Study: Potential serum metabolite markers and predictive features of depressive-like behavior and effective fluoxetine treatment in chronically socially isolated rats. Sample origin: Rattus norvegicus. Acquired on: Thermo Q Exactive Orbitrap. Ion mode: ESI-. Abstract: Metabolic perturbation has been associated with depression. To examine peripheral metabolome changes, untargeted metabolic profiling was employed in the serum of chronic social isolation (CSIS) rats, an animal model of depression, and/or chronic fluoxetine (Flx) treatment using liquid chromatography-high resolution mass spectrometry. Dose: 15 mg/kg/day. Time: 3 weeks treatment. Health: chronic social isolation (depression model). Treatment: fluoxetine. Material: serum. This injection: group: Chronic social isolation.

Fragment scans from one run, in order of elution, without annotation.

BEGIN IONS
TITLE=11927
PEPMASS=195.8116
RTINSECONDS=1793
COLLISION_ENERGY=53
96.0417 18
141.0156 15
160.8436 100
195.8120 44
END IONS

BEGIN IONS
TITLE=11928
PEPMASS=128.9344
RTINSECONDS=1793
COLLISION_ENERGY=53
53.7249 62
59.1763 70
70.5060 100
91.7752 74
92.3787 72
96.3187 79
106.9320 79
END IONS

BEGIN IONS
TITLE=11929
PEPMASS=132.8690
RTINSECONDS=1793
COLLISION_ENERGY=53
85.8822 25
97.9465 24
129.0419 28
132.8692 100
END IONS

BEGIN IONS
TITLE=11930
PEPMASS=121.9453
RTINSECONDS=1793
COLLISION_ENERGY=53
57.1486 11
61.9883 100
62.3868 13
70.0864 16
76.9367 11
111.6359 14
END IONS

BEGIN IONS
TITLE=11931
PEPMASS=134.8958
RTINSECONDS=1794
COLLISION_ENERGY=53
65.4028 27
74.1531 27
99.9268 50
134.8959 100
END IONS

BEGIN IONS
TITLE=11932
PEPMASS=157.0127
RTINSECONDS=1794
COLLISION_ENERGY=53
89.0250 100
END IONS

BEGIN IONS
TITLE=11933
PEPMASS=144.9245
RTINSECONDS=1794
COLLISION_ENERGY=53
56.6772 81
87.7260 76
91.9609 82
91.9747 100
131.9773 91
END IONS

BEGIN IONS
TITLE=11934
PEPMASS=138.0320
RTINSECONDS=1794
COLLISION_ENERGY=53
56.3542 87
57.9493 73
61.6206 71
62.2094 72
79.7026 80
101.3386 100
END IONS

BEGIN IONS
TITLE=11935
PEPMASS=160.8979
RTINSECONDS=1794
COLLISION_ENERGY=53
50.1960 77
56.3640 88
77.6554 100
107.3682 100
110.3654 96
END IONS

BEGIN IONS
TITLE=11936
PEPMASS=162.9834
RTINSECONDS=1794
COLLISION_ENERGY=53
62.7361 72
71.8268 78
72.6615 86
81.5943 80
83.2353 83
91.9726 100
96.7206 81
END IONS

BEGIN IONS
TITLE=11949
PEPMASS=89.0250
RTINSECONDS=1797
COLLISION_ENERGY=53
71.0137 2
87.0091 2
89.0250 100
END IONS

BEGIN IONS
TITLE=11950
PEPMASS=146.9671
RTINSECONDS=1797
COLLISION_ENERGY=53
61.9883 100
END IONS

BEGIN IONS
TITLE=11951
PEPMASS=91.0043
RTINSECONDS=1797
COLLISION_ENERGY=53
51.7263 100
89.4883 100
END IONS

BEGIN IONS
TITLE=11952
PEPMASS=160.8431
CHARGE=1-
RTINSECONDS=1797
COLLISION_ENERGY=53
50.1367 23
53.8106 21
56.8268 20
63.6768 26
76.8135 26
79.1666 26
80.2707 23
81.2930 24
84.9364 24
89.3384 24
103.7140 23
109.7363 26
113.0241 27
140.4934 25
160.8434 100
END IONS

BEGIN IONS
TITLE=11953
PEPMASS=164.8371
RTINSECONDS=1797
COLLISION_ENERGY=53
91.9748 84
142.8149 55
150.1674 53
164.8373 100
END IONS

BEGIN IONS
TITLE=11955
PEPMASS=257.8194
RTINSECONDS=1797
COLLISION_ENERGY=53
69.1380 80
69.5524 82
70.7534 79
190.7905 83
205.6883 88
221.8434 100
232.5319 93
END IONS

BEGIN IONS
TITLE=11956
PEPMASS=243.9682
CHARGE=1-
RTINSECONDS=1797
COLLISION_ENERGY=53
81.0843 41
99.9270 100
121.0707 45
145.0040 46
154.9268 48
241.0634 46
END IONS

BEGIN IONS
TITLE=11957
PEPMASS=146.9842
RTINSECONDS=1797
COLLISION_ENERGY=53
51.2268 3
61.9883 100
78.4450 3
116.6626 3
134.9574 4
139.7626 4
END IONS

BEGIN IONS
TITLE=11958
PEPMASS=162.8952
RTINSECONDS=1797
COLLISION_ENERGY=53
50.4792 65
86.4089 98
100.2052 82
101.7744 83
107.8555 100
144.9375 97
END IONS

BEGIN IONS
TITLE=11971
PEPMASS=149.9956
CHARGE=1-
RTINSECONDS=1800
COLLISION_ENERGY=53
50.1647 77
52.3645 81
60.7581 85
90.7441 100
END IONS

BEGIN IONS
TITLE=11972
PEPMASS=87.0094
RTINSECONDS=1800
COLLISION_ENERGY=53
73.7717 60
74.4973 59
75.2098 53
87.0094 100
END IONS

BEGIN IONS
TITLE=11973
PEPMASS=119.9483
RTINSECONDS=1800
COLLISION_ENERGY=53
51.7989 4
59.7048 4
59.7537 4
61.9882 100
64.8100 4
66.9711 4
82.6858 6
87.4198 5
88.1318 4
92.6064 4
END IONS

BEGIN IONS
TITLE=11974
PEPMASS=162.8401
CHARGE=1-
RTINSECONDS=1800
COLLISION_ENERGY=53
53.5990 20
56.9648 22
69.8462 26
79.3494 26
86.6282 23
93.5321 28
162.8403 100
END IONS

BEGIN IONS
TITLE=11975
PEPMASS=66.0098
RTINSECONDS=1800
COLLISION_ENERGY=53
64.1242 7
66.0097 100
END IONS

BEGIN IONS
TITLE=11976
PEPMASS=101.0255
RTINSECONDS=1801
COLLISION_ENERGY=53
56.4293 96
65.9202 100
71.5154 92
END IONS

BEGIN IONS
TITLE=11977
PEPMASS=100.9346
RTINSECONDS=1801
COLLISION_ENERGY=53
64.2549 100
END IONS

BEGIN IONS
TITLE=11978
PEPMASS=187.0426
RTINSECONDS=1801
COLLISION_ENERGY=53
86.0331 50
115.0221 100
119.9937 57
187.0434 96
END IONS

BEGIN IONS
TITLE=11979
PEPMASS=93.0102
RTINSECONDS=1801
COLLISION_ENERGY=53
60.4362 71
61.6475 66
68.0539 59
86.3087 66
93.0101 100
END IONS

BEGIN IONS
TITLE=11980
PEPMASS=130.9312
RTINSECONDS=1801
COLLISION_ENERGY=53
69.9241 94
79.9021 84
111.1811 90
123.9340 100
END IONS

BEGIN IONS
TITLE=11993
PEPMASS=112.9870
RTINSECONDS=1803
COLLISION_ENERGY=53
65.8642 23
68.9958 100
77.8913 25
END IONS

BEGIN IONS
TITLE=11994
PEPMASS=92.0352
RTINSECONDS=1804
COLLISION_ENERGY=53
77.8063 18
77.9904 22
92.0351 100
END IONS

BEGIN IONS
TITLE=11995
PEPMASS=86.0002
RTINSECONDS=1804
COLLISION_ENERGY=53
54.1200 17
69.7804 21
70.1370 21
81.7695 20
86.0001 100
END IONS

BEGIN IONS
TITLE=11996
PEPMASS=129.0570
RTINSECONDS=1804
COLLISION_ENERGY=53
56.8995 42
66.2575 43
83.1592 40
84.9437 100
88.5452 40
109.7693 53
END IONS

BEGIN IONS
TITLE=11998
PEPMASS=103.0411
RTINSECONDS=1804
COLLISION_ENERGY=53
56.2319 71
57.0343 81
57.1647 79
57.4659 90
59.0138 85
68.1398 86
76.5236 88
79.6642 76
81.5976 100
91.9741 89
END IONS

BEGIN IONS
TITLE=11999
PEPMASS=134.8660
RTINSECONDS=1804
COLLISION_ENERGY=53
67.0694 44
87.1073 41
91.9746 58
99.9268 96
134.8674 100
END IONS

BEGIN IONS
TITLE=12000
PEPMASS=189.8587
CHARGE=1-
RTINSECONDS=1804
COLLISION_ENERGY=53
54.9277 73
56.0822 80
58.3512 76
61.9881 100
150.7609 92
END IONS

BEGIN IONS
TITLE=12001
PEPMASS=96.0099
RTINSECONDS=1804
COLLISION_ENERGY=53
50.0033 56
68.0142 100
75.7979 52
81.5970 44
END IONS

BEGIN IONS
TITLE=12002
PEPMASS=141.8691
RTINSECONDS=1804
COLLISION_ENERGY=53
54.0746 87
58.9059 87
63.5139 84
66.4651 83
100.3922 91
102.1961 88
124.3225 100
END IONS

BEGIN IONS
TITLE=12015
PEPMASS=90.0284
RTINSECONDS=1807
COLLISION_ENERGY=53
71.0566 19
82.0924 18
90.0285 100
END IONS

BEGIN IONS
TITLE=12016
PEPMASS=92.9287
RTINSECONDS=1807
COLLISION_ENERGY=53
65.0146 78
78.0858 54
92.9288 100
END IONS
